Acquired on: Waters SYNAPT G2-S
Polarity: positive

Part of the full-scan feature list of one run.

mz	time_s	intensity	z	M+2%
581.254	526	3.9e2	-	-
269.186	527	4.7e2	-	-
305.156	528	9.6e2	-	-
203.150	528	5.0e2	-	-
487.281	529	3.6e2	-	-
361.364	530	7.5e2	-	-
362.207	530	4.9e2	-	-
516.298	530	4.6e2	-	-
628.880	531	6.3e2	-	-
366.159	531	4.0e2	-	-
161.096	531	3.7e2	-	-
669.306	532	8.2e2	-	-
556.439	532	4.5e2	-	-
383.250	533	6.8e2	-	-
219.187	533	4.3e2	-	-
284.258	534	3.8e2	-	-
171.149	534	3.8e2	-	-
319.089	536	1.0e3	-	-
203.150	537	5.0e2	-	-
308.099	537	4.0e2	-	-
517.169	538	7.2e2	-	-
540.327	539	5.0e2	-	-
344.226	539	3.9e2	-	-
147.091	541	6.2e2	-	-
180.904	542	7.2e2	-	-
438.206	542	3.8e2	-	-
350.207	543	5.0e2	-	-
437.233	543	4.2e2	-	-
301.289	543	4.1e2	-	-
383.251	544	6.3e2	-	-
175.119	544	5.1e2	-	-
365.104	544	4.1e2	-	-
161.096	544	3.7e2	-	-
327.077	545	4.9e2	-	-
307.245	545	4.0e2	-	-
694.417	546	6.2e2	-	-
453.216	546	4.5e2	-	-
127.073	546	4.3e2	-	-
415.250	547	4.8e2	-	-
487.279	547	4.3e2	-	-
